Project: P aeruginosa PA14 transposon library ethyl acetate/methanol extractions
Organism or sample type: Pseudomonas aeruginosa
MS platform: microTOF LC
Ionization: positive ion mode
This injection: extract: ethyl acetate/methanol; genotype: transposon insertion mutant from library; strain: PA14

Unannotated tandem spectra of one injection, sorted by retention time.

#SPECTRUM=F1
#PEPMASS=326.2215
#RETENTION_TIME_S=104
69.062 (6%)
70.066 (18%)
86.096 (20%)
110.069 (8%)
116.071 (31%)
144.069 (17%)
163.113 (5%)
190.030 (6%)
209.091 (6%)
213.125 (100%)
214.129 (5%)
215.130 (6%)
217.120 (6%)
312.166 (7%)

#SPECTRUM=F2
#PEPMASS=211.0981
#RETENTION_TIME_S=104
110.067 (8%)
117.057 (4%)
119.065 (5%)
138.126 (4%)
142.049 (5%)
146.065 (4%)
156.076 (5%)
168.069 (100%)
169.068 (11%)
181.075 (4%)
183.092 (30%)
184.095 (9%)
196.065 (33%)
197.066 (6%)

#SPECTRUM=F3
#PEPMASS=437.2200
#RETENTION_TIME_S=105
136.076 (21%)
137.080 (15%)
140.073 (9%)
156.076 (9%)
157.057 (11%)
181.101 (10%)
182.089 (9%)
190.149 (8%)
203.103 (100%)
204.114 (17%)
207.114 (28%)
276.163 (10%)
365.435 (11%)
397.166 (9%)

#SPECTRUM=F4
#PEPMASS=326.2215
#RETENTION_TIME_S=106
70.064 (12%)
86.096 (12%)
99.064 (6%)
116.069 (14%)
117.078 (5%)
167.159 (7%)
172.039 (5%)
183.149 (19%)
184.167 (5%)
213.124 (100%)
214.130 (13%)
251.155 (5%)
302.102 (6%)
305.156 (6%)

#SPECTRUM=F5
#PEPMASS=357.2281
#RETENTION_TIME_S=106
70.064 (10%)
86.096 (22%)
87.104 (9%)
129.102 (9%)
130.050 (17%)
147.077 (44%)
167.076 (11%)
183.148 (15%)
188.073 (20%)
220.070 (8%)
227.102 (15%)
244.130 (100%)
245.134 (14%)
293.140 (11%)

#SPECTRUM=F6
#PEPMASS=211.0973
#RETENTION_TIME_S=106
93.043 (5%)
119.051 (3%)
140.053 (4%)
154.067 (4%)
167.060 (6%)
168.069 (100%)
169.070 (6%)
182.082 (6%)
183.091 (25%)
184.095 (8%)
195.058 (4%)
196.064 (55%)
197.066 (11%)
198.078 (8%)

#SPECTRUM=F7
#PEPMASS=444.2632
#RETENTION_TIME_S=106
86.095 (15%)
133.061 (14%)
140.073 (28%)
169.137 (13%)
184.107 (22%)
185.163 (10%)
186.092 (10%)
188.068 (11%)
213.089 (25%)
215.142 (34%)
216.135 (10%)
230.114 (100%)
231.120 (22%)
244.128 (39%)

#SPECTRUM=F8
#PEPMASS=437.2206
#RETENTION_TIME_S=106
70.066 (7%)
128.069 (7%)
136.076 (25%)
146.057 (7%)
167.159 (7%)
188.063 (7%)
203.104 (100%)
204.109 (13%)
207.111 (28%)
241.086 (9%)
270.200 (7%)
302.201 (8%)
373.176 (7%)
416.759 (11%)

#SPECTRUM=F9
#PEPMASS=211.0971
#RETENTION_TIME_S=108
93.044 (5%)
110.076 (5%)
141.059 (4%)
156.076 (4%)
168.070 (100%)
169.073 (18%)
181.075 (6%)
182.085 (6%)
183.094 (40%)
193.079 (3%)
196.064 (62%)
197.069 (6%)

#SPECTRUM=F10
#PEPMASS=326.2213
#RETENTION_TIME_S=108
70.065 (14%)
86.099 (12%)
116.072 (10%)
126.050 (5%)
148.021 (5%)
183.147 (6%)
195.098 (4%)
211.143 (5%)
213.126 (100%)
214.128 (20%)
218.146 (6%)
226.135 (4%)
286.242 (5%)
324.230 (6%)

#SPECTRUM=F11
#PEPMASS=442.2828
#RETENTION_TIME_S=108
70.067 (11%)
86.095 (9%)
133.062 (6%)
147.077 (8%)
169.137 (4%)
173.131 (4%)
185.164 (17%)
202.125 (4%)
213.092 (13%)
215.144 (4%)
227.100 (5%)
230.115 (100%)
231.120 (5%)
244.130 (22%)

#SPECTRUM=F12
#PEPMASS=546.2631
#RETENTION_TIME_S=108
70.066 (12%)
142.090 (11%)
157.100 (15%)
169.086 (9%)
185.096 (21%)
187.108 (32%)
203.101 (11%)
215.140 (36%)
230.113 (18%)
235.097 (43%)
236.100 (9%)
239.131 (7%)
316.195 (8%)
332.147 (100%)

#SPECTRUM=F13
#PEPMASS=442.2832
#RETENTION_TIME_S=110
70.065 (11%)
86.096 (11%)
133.064 (4%)
147.076 (4%)
185.168 (16%)
197.129 (3%)
213.091 (23%)
230.115 (100%)
231.116 (11%)
244.133 (13%)

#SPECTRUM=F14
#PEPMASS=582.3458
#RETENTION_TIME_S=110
129.104 (81%)
212.104 (15%)
215.141 (100%)
216.140 (20%)
226.154 (11%)
239.145 (13%)
240.131 (36%)
241.135 (10%)
343.236 (16%)
344.235 (9%)
350.182 (10%)
351.169 (31%)
368.189 (13%)
465.242 (13%)

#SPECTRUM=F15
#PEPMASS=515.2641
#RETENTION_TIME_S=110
127.088 (15%)
141.101 (19%)
155.085 (24%)
186.125 (40%)
205.085 (30%)
214.107 (8%)
240.138 (10%)
244.135 (14%)
256.140 (10%)
290.192 (8%)
293.153 (10%)
302.136 (100%)
303.136 (38%)
304.142 (12%)

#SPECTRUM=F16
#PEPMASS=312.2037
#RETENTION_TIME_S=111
72.076 (9%)
84.080 (10%)
98.073 (11%)
110.074 (17%)
156.076 (12%)
169.137 (11%)
174.136 (9%)
180.100 (10%)
200.058 (9%)
213.126 (100%)
214.126 (19%)
235.117 (27%)
267.109 (10%)
272.206 (11%)

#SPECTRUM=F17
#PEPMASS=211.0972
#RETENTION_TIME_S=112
167.062 (3%)
168.070 (100%)
169.073 (13%)
181.077 (5%)
182.087 (5%)
183.092 (32%)
184.094 (5%)
196.065 (49%)
197.068 (8%)

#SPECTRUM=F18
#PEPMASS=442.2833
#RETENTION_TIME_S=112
70.065 (7%)
86.097 (5%)
133.060 (5%)
147.074 (8%)
169.133 (6%)
173.132 (7%)
185.165 (17%)
213.092 (17%)
227.106 (5%)
230.115 (100%)
231.116 (10%)
233.068 (6%)
244.128 (31%)

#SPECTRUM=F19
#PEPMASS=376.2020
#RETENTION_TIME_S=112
84.044 (10%)
125.070 (16%)
153.103 (18%)
181.098 (13%)
199.082 (20%)
227.142 (11%)
229.153 (82%)
239.138 (46%)
267.152 (13%)
276.166 (12%)
294.183 (15%)
295.177 (12%)
312.190 (100%)
313.199 (11%)

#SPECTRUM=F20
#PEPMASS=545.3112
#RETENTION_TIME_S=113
119.085 (27%)
153.104 (8%)
167.085 (7%)
171.115 (11%)
195.080 (18%)
215.141 (100%)
216.150 (12%)
230.112 (83%)
231.114 (13%)
270.116 (10%)
298.175 (11%)
316.187 (29%)
317.190 (11%)
331.162 (11%)

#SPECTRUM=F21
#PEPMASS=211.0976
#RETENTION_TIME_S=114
168.070 (100%)
169.074 (11%)
183.092 (30%)
184.094 (7%)
193.079 (6%)
196.064 (55%)
197.071 (6%)

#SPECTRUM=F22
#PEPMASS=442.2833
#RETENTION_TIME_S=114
70.067 (7%)
86.095 (9%)
130.047 (11%)
147.078 (37%)
169.134 (21%)
173.128 (19%)
185.168 (10%)
197.130 (21%)
201.119 (7%)
213.096 (20%)
227.104 (33%)
230.116 (77%)
231.121 (9%)
244.130 (100%)

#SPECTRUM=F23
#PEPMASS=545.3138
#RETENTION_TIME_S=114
74.064 (7%)
119.083 (9%)
195.077 (9%)
199.113 (10%)
202.120 (11%)
213.088 (10%)
215.139 (86%)
216.145 (13%)
230.113 (100%)
231.115 (9%)
298.185 (7%)
316.186 (29%)
317.187 (10%)
331.162 (14%)

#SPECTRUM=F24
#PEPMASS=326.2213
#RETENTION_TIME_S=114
70.065 (13%)
84.091 (5%)
116.072 (26%)
128.914 (5%)
166.056 (9%)
183.152 (10%)
186.075 (6%)
187.111 (6%)
209.089 (5%)
213.123 (100%)
214.133 (5%)
228.132 (6%)
315.191 (6%)
324.148 (5%)

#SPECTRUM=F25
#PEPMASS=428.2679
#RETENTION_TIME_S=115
70.064 (9%)
86.096 (9%)
130.050 (12%)
141.063 (5%)
147.076 (42%)
157.135 (12%)
158.135 (6%)
188.115 (7%)
215.137 (5%)
217.119 (7%)
227.100 (9%)
244.131 (100%)
245.128 (19%)
295.086 (5%)

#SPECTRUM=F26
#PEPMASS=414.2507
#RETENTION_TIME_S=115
86.096 (9%)
130.047 (9%)
143.124 (20%)
147.077 (48%)
171.152 (7%)
172.148 (6%)
203.105 (7%)
213.125 (69%)
214.129 (5%)
227.104 (25%)
229.154 (7%)
233.070 (7%)
244.131 (100%)
245.136 (11%)

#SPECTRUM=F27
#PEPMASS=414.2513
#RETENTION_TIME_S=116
70.066 (16%)
84.046 (4%)
86.095 (12%)
116.073 (9%)
130.051 (15%)
143.120 (16%)
147.075 (33%)
171.148 (5%)
213.124 (35%)
214.125 (9%)
227.104 (22%)
229.145 (4%)
244.130 (100%)
245.136 (18%)

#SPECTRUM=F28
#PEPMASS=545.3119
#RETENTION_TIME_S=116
119.081 (13%)
157.065 (9%)
171.113 (18%)
187.107 (10%)
203.116 (11%)
213.090 (20%)
215.142 (95%)
230.113 (100%)
231.115 (14%)
244.133 (18%)
297.127 (11%)
314.140 (12%)
316.184 (16%)
331.168 (14%)

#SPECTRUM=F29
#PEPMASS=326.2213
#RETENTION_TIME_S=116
70.066 (14%)
86.098 (8%)
88.041 (5%)
98.063 (10%)
116.073 (13%)
120.076 (6%)
184.150 (4%)
191.029 (5%)
197.138 (5%)
213.126 (100%)
214.128 (10%)
228.055 (5%)
229.153 (6%)
283.112 (4%)

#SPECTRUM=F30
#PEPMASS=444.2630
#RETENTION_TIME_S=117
70.066 (18%)
128.110 (13%)
130.047 (15%)
147.073 (60%)
169.141 (27%)
173.127 (18%)
185.166 (30%)
197.129 (28%)
201.123 (12%)
227.106 (55%)
230.119 (34%)
231.105 (28%)
244.132 (100%)
245.133 (24%)

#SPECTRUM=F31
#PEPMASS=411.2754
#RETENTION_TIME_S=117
70.063 (9%)
102.056 (10%)
116.070 (12%)
130.053 (7%)
143.120 (5%)
147.079 (41%)
171.146 (19%)
187.082 (5%)
197.131 (8%)
213.124 (100%)
214.123 (13%)
215.125 (13%)
227.098 (8%)
244.128 (78%)

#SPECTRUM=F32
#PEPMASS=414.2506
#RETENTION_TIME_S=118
70.066 (19%)
86.096 (9%)
116.071 (8%)
130.054 (14%)
143.119 (10%)
147.077 (54%)
169.094 (5%)
171.150 (10%)
197.138 (6%)
213.125 (89%)
214.125 (26%)
227.101 (16%)
244.131 (100%)
245.126 (11%)

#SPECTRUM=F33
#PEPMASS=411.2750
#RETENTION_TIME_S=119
70.065 (6%)
86.096 (5%)
116.068 (7%)
130.046 (3%)
147.080 (7%)
171.152 (12%)
200.148 (3%)
213.124 (100%)
214.127 (22%)
229.154 (4%)
244.130 (12%)
261.121 (3%)

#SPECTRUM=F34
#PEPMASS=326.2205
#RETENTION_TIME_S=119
70.062 (9%)
86.096 (20%)
110.069 (9%)
116.068 (13%)
183.151 (11%)
195.118 (7%)
213.123 (100%)
214.122 (12%)
224.103 (9%)
229.154 (10%)
230.161 (8%)
235.107 (9%)
304.167 (11%)
321.138 (7%)

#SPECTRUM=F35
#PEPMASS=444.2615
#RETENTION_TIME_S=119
86.094 (13%)
129.110 (11%)
130.055 (12%)
147.078 (43%)
173.129 (21%)
213.127 (16%)
227.106 (29%)
230.118 (17%)
231.098 (52%)
232.097 (12%)
235.122 (12%)
244.128 (100%)
245.133 (17%)
261.129 (15%)

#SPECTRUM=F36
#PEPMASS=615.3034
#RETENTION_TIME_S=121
70.065 (6%)
129.105 (12%)
150.065 (6%)
181.103 (4%)
209.090 (13%)
222.123 (7%)
240.131 (8%)
241.141 (6%)
247.113 (100%)
248.118 (15%)
333.162 (4%)
351.166 (18%)
358.147 (4%)
369.181 (24%)

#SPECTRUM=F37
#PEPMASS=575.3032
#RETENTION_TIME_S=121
120.083 (52%)
198.126 (18%)
216.097 (17%)
217.131 (49%)
226.122 (25%)
244.134 (23%)
245.128 (36%)
246.134 (13%)
314.142 (17%)
323.169 (15%)
331.167 (28%)
341.175 (14%)
428.216 (100%)
429.208 (15%)

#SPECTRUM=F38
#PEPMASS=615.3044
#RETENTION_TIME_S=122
129.100 (12%)
150.060 (11%)
209.093 (6%)
212.099 (8%)
222.118 (6%)
240.141 (11%)
247.112 (100%)
248.118 (7%)
249.108 (8%)
286.147 (6%)
339.208 (7%)
351.168 (14%)
369.178 (24%)
466.229 (7%)

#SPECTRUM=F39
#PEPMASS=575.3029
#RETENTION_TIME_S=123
120.085 (37%)
213.126 (15%)
215.142 (32%)
216.098 (24%)
217.133 (100%)
218.136 (30%)
226.130 (18%)
244.132 (16%)
245.128 (53%)
331.161 (51%)
350.149 (14%)
376.199 (14%)
428.206 (65%)
429.214 (39%)

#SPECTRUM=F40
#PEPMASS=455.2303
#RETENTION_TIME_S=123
116.066 (11%)
130.058 (7%)
160.083 (7%)
169.134 (18%)
182.115 (8%)
183.117 (7%)
185.077 (8%)
195.074 (15%)
215.139 (100%)
216.143 (13%)
220.108 (8%)
223.068 (7%)
226.074 (7%)
245.125 (10%)

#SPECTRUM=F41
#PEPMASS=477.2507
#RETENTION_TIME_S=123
70.066 (15%)
150.055 (17%)
151.066 (11%)
157.094 (14%)
201.122 (9%)
213.120 (12%)
214.053 (15%)
221.107 (9%)
229.155 (100%)
230.161 (18%)
237.118 (24%)
249.088 (17%)
378.137 (16%)
469.217 (10%)

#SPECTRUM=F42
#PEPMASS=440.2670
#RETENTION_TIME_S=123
116.069 (17%)
167.082 (16%)
183.149 (23%)
184.107 (37%)
195.079 (23%)
196.063 (58%)
197.129 (22%)
211.148 (17%)
212.104 (100%)
213.094 (42%)
229.156 (44%)
230.115 (30%)
326.204 (24%)
327.164 (36%)

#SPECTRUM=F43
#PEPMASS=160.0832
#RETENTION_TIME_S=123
72.933 (18%)
77.037 (28%)
91.056 (24%)
105.052 (22%)
117.059 (58%)
118.067 (100%)
121.056 (24%)
132.082 (28%)
158.065 (27%)

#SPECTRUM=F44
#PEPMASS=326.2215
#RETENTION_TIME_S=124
70.064 (28%)
71.068 (6%)
86.096 (19%)
91.050 (6%)
98.061 (14%)
116.071 (38%)
156.076 (8%)
183.151 (12%)
184.153 (9%)
185.166 (11%)
213.124 (100%)
214.128 (16%)
215.141 (11%)
229.157 (10%)

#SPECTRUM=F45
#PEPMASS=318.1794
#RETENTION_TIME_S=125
70.065 (22%)
120.085 (35%)
125.074 (32%)
129.103 (30%)
153.104 (45%)
160.068 (21%)
173.123 (28%)
181.106 (47%)
227.123 (37%)
244.166 (25%)
255.116 (30%)
283.107 (21%)
300.172 (100%)
301.176 (36%)

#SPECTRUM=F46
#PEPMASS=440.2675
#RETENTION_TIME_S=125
70.066 (24%)
167.082 (39%)
169.134 (24%)
183.152 (16%)
184.114 (40%)
185.103 (14%)
195.080 (14%)
196.060 (22%)
211.148 (28%)
212.103 (100%)
213.097 (39%)
229.159 (23%)
230.120 (16%)
327.166 (30%)

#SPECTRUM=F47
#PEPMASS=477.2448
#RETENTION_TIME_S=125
86.095 (20%)
124.040 (16%)
148.060 (14%)
151.063 (43%)
157.097 (57%)
167.077 (16%)
168.065 (57%)
214.051 (27%)
229.153 (100%)
237.122 (30%)
249.079 (17%)
269.133 (14%)
357.161 (13%)
378.128 (24%)

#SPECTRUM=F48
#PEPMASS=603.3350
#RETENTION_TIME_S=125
136.074 (6%)
147.075 (8%)
169.136 (7%)
197.128 (12%)
215.132 (4%)
227.095 (8%)
233.129 (13%)
244.131 (100%)
245.129 (8%)
261.124 (10%)
360.192 (9%)
365.899 (5%)
407.199 (4%)
504.247 (7%)

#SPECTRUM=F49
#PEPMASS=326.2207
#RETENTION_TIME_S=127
70.065 (43%)
86.096 (30%)
116.071 (41%)
146.027 (14%)
183.150 (68%)
184.150 (25%)
185.168 (20%)
208.107 (21%)
211.148 (17%)
213.125 (100%)
214.128 (13%)
215.140 (34%)
229.157 (50%)
321.187 (12%)

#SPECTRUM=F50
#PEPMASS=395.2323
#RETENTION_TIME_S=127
70.064 (12%)
110.073 (46%)
120.083 (18%)
130.046 (13%)
155.093 (100%)
176.080 (12%)
183.149 (12%)
217.120 (51%)
221.102 (13%)
235.119 (12%)
249.101 (18%)
266.128 (66%)
267.133 (15%)
363.176 (18%)

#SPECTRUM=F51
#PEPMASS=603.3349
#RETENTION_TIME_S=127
147.078 (9%)
169.133 (14%)
197.129 (17%)
227.104 (10%)
233.128 (14%)
244.130 (100%)
245.133 (9%)
246.133 (3%)
261.125 (10%)
342.179 (3%)
360.198 (5%)
407.188 (6%)
457.244 (5%)
504.253 (6%)

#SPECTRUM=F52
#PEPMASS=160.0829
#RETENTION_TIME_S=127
89.042 (20%)
91.054 (33%)
95.046 (16%)
105.043 (60%)
116.046 (23%)
117.057 (43%)
118.066 (100%)
130.063 (16%)
132.087 (29%)
142.061 (18%)
145.060 (29%)
158.063 (16%)

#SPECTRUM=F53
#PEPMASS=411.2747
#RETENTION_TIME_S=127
70.064 (7%)
72.081 (7%)
116.070 (6%)
171.153 (11%)
179.117 (5%)
181.093 (5%)
213.124 (100%)
214.127 (23%)
215.105 (5%)
228.132 (5%)
297.109 (6%)
312.184 (5%)
318.664 (5%)
339.720 (5%)

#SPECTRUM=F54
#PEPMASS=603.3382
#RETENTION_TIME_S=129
136.076 (4%)
147.075 (12%)
169.134 (10%)
197.130 (16%)
227.103 (5%)
233.131 (6%)
244.131 (100%)
245.130 (8%)
261.124 (6%)
360.192 (5%)
407.193 (6%)
504.243 (7%)

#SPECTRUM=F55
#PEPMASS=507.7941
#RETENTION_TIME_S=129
70.066 (22%)
110.071 (15%)
180.108 (16%)
217.118 (100%)
237.118 (13%)
266.128 (31%)
314.171 (57%)
315.170 (13%)
345.169 (17%)
346.156 (17%)
363.175 (24%)
474.214 (22%)
475.214 (16%)
476.258 (14%)

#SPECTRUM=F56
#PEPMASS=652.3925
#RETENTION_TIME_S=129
181.097 (5%)
183.148 (4%)
208.108 (12%)
209.097 (6%)
211.141 (6%)
217.118 (22%)
226.121 (5%)
314.172 (100%)
315.174 (10%)
321.193 (7%)
322.178 (14%)
339.205 (11%)
427.253 (6%)
634.350 (9%)

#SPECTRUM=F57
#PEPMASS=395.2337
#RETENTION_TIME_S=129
70.065 (39%)
86.096 (22%)
110.072 (50%)
155.093 (56%)
195.111 (15%)
205.108 (17%)
217.122 (22%)
248.113 (24%)
249.099 (34%)
266.125 (100%)
276.162 (14%)
296.159 (15%)
300.146 (19%)
363.177 (25%)

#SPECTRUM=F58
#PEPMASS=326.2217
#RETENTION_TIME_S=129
70.066 (78%)
84.044 (16%)
86.096 (25%)
98.058 (17%)
116.073 (49%)
146.027 (17%)
181.100 (12%)
183.149 (100%)
185.167 (14%)
208.109 (33%)
213.125 (30%)
215.140 (36%)
229.157 (39%)
276.175 (27%)

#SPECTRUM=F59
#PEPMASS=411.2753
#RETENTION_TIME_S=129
70.066 (15%)
116.070 (8%)
148.075 (4%)
171.149 (14%)
197.128 (7%)
199.142 (6%)
205.128 (4%)
213.125 (100%)
214.124 (9%)
215.139 (8%)
226.115 (5%)
249.088 (4%)
274.185 (6%)
312.187 (4%)

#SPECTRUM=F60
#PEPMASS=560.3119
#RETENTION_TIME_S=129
86.098 (5%)
158.082 (5%)
168.066 (6%)
185.094 (4%)
199.107 (5%)
203.103 (30%)
211.147 (4%)
217.120 (100%)
218.121 (10%)
231.100 (51%)
232.105 (5%)
245.110 (4%)
330.204 (4%)
344.179 (4%)

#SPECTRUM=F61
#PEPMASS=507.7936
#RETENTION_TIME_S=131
70.064 (12%)
110.074 (18%)
155.095 (12%)
208.110 (12%)
217.119 (100%)
235.120 (22%)
246.121 (15%)
266.125 (27%)
314.172 (57%)
345.165 (13%)
346.153 (14%)
363.179 (45%)
474.207 (26%)
491.244 (12%)

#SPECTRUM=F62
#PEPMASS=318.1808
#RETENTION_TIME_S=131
70.064 (11%)
84.080 (15%)
125.069 (14%)
130.066 (15%)
147.114 (37%)
153.106 (24%)
173.130 (10%)
181.096 (17%)
227.118 (39%)
228.122 (15%)
244.172 (23%)
255.117 (21%)
300.171 (100%)
301.172 (17%)

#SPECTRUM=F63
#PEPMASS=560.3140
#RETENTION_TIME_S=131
86.098 (4%)
159.077 (4%)
185.094 (3%)
199.108 (4%)
203.103 (31%)
217.120 (100%)
218.123 (5%)
231.100 (43%)
232.099 (6%)
245.116 (4%)
330.201 (7%)

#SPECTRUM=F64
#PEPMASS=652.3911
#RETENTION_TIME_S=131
208.109 (17%)
211.142 (9%)
217.119 (46%)
226.118 (11%)
276.170 (8%)
294.171 (8%)
314.172 (100%)
315.173 (16%)
321.196 (9%)
322.183 (22%)
339.203 (24%)
391.231 (9%)
634.353 (11%)
635.358 (7%)

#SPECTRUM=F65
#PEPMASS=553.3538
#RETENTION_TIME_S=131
147.076 (12%)
169.138 (4%)
183.149 (12%)
196.063 (7%)
197.127 (5%)
211.146 (26%)
212.108 (10%)
213.096 (4%)
230.109 (3%)
244.129 (100%)
245.133 (8%)
310.217 (5%)
327.164 (7%)
440.249 (4%)

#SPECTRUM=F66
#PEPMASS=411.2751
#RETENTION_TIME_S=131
70.066 (8%)
72.081 (7%)
110.075 (13%)
120.076 (7%)
145.073 (8%)
171.154 (13%)
181.101 (10%)
201.122 (9%)
213.125 (100%)
214.128 (11%)
235.077 (7%)
238.106 (8%)
261.121 (7%)
358.161 (9%)

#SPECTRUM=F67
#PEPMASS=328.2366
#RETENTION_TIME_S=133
57.036 (5%)
70.065 (10%)
86.096 (9%)
116.073 (6%)
136.089 (5%)
180.116 (6%)
181.099 (7%)
183.151 (32%)
185.157 (7%)
213.124 (12%)
214.147 (5%)
215.139 (53%)
229.154 (100%)
230.158 (14%)

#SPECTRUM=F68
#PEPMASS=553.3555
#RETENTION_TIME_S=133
147.077 (14%)
169.133 (4%)
183.151 (12%)
197.131 (8%)
211.146 (28%)
227.110 (5%)
244.131 (100%)
245.135 (7%)
310.214 (4%)
343.195 (6%)
440.255 (4%)

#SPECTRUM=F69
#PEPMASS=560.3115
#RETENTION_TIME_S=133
120.083 (11%)
169.108 (10%)
183.148 (14%)
199.109 (14%)
201.125 (10%)
203.104 (26%)
217.120 (100%)
227.238 (11%)
231.096 (84%)
244.123 (10%)
245.117 (66%)
246.125 (11%)
263.149 (16%)
316.161 (14%)

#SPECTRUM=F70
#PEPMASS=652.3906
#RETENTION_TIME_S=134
183.151 (17%)
208.105 (19%)
211.151 (8%)
217.121 (22%)
226.119 (12%)
229.152 (9%)
244.135 (10%)
294.176 (9%)
314.171 (100%)
315.175 (14%)
321.190 (14%)
339.202 (25%)
436.261 (8%)
634.353 (14%)

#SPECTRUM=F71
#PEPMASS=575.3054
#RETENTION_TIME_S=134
120.088 (13%)
186.128 (11%)
216.102 (27%)
217.130 (55%)
226.123 (19%)
229.159 (19%)
234.109 (22%)
245.132 (22%)
246.139 (13%)
314.133 (16%)
331.166 (42%)
332.162 (32%)
428.214 (100%)
430.217 (10%)

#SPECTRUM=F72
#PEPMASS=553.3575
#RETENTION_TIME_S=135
147.078 (10%)
169.133 (3%)
183.150 (11%)
211.146 (18%)
227.104 (5%)
244.132 (100%)
245.135 (7%)

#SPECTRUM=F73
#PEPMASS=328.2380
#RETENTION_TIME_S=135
70.065 (28%)
72.083 (7%)
86.098 (16%)
116.066 (5%)
167.167 (5%)
169.132 (9%)
183.149 (17%)
184.154 (4%)
215.141 (88%)
216.143 (12%)
217.146 (4%)
226.153 (6%)
229.155 (100%)
230.155 (15%)

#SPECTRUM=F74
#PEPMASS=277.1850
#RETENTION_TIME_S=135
70.066 (100%)
84.044 (43%)
86.096 (58%)
115.095 (12%)
130.052 (16%)
147.075 (44%)
167.122 (13%)
169.134 (51%)
183.149 (93%)
184.147 (15%)
194.139 (17%)
211.144 (70%)
212.146 (12%)
244.129 (31%)

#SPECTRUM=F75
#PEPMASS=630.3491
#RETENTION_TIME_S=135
120.081 (4%)
129.102 (10%)
130.051 (4%)
147.075 (11%)
227.102 (11%)
240.139 (7%)
244.130 (100%)
245.130 (13%)
359.204 (3%)
369.190 (7%)
387.204 (4%)
388.207 (3%)
391.198 (14%)
484.249 (3%)

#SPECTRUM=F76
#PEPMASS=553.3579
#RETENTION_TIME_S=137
147.078 (12%)
169.135 (3%)
183.150 (14%)
211.147 (17%)
227.104 (5%)
244.133 (100%)
245.134 (10%)
310.214 (3%)

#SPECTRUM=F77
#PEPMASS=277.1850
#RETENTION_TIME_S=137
70.066 (93%)
86.096 (52%)
98.057 (18%)
147.081 (45%)
165.132 (15%)
169.136 (91%)
183.152 (97%)
184.152 (28%)
197.131 (27%)
211.145 (100%)
212.144 (15%)
227.101 (30%)
244.133 (35%)
264.213 (19%)

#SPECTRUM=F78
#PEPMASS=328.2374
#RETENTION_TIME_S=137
70.065 (14%)
86.095 (11%)
116.073 (9%)
123.105 (6%)
169.129 (7%)
170.139 (7%)
183.152 (22%)
190.037 (8%)
191.038 (6%)
215.140 (100%)
216.142 (9%)
229.156 (75%)
230.155 (13%)
231.087 (6%)

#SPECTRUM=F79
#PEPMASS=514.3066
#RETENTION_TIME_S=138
127.086 (15%)
155.083 (47%)
169.134 (26%)
187.072 (16%)
197.130 (38%)
243.137 (23%)
254.145 (18%)
256.132 (24%)
284.124 (100%)
285.133 (14%)
302.134 (19%)
355.195 (19%)
415.218 (88%)
416.222 (23%)

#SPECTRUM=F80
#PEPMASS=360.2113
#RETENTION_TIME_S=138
70.066 (34%)
72.081 (12%)
104.056 (23%)
116.073 (12%)
176.076 (8%)
183.150 (15%)
187.086 (8%)
201.125 (10%)
213.125 (10%)
217.137 (14%)
229.158 (100%)
230.162 (12%)
245.890 (10%)
263.138 (9%)

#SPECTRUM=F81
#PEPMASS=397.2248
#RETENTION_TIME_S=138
70.065 (48%)
110.071 (16%)
116.073 (13%)
143.122 (12%)
155.095 (24%)
174.087 (11%)
183.150 (13%)
211.142 (10%)
217.118 (21%)
227.094 (12%)
229.156 (100%)
264.117 (11%)
266.124 (36%)
276.163 (20%)

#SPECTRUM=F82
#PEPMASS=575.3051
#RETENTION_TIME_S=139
120.085 (29%)
195.111 (14%)
198.120 (18%)
216.097 (15%)
217.134 (86%)
218.138 (18%)
226.122 (27%)
234.106 (16%)
245.129 (50%)
323.174 (11%)
331.163 (59%)
332.155 (13%)
428.214 (100%)
429.218 (20%)

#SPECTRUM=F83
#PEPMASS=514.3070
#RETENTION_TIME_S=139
120.083 (17%)
155.081 (17%)
169.134 (67%)
187.073 (44%)
197.126 (20%)
229.160 (39%)
243.135 (26%)
244.161 (16%)
284.127 (49%)
355.211 (19%)
383.199 (17%)
397.207 (18%)
415.223 (100%)
416.225 (28%)

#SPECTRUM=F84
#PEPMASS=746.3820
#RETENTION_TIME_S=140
147.112 (13%)
195.080 (11%)
217.136 (58%)
218.140 (9%)
226.153 (11%)
244.167 (100%)
245.138 (10%)
259.080 (15%)
292.141 (8%)
356.132 (16%)
411.208 (9%)
488.288 (21%)
682.354 (30%)
683.360 (10%)

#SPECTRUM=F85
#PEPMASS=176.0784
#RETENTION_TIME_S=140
80.050 (4%)
93.056 (5%)
103.056 (6%)
106.067 (4%)
120.054 (4%)
130.068 (25%)
131.076 (4%)
144.047 (4%)
158.065 (5%)
159.070 (100%)
160.065 (7%)
161.052 (5%)
174.089 (11%)

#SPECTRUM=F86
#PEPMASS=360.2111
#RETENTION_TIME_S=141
70.066 (19%)
104.054 (7%)
106.050 (4%)
181.100 (5%)
183.144 (4%)
201.104 (4%)
217.138 (9%)
229.157 (100%)
230.161 (14%)
263.139 (3%)
312.201 (4%)

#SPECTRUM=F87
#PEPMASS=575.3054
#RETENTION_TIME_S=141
115.085 (12%)
120.082 (30%)
216.097 (16%)
217.131 (89%)
218.140 (23%)
226.120 (40%)
234.111 (26%)
245.131 (60%)
314.140 (19%)
323.179 (15%)
331.161 (46%)
341.189 (15%)
428.216 (100%)
429.217 (20%)

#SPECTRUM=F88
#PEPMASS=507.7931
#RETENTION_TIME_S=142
70.066 (18%)
181.103 (14%)
192.115 (18%)
213.128 (30%)
217.119 (100%)
255.113 (22%)
266.125 (29%)
312.187 (19%)
314.168 (33%)
345.170 (19%)
346.158 (28%)
363.177 (22%)
392.173 (17%)
474.216 (30%)

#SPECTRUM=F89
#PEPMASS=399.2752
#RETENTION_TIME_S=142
72.081 (9%)
116.069 (11%)
120.083 (9%)
121.998 (9%)
132.104 (10%)
143.118 (23%)
167.085 (9%)
210.079 (9%)
212.107 (12%)
229.156 (100%)
230.161 (20%)
235.078 (12%)
303.101 (10%)
381.174 (9%)

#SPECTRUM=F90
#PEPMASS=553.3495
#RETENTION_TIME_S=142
72.081 (11%)
183.154 (19%)
211.144 (26%)
212.106 (18%)
228.128 (10%)
229.156 (61%)
230.116 (100%)
231.124 (13%)
244.132 (35%)
245.125 (31%)
309.150 (14%)
325.188 (14%)
440.257 (17%)
553.342 (11%)

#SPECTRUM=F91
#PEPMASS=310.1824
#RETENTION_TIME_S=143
70.065 (39%)
84.082 (27%)
104.056 (17%)
120.083 (51%)
130.087 (17%)
147.112 (66%)
148.120 (17%)
217.135 (57%)
218.140 (25%)
226.153 (22%)
227.147 (17%)
244.168 (100%)
245.164 (21%)
300.173 (14%)
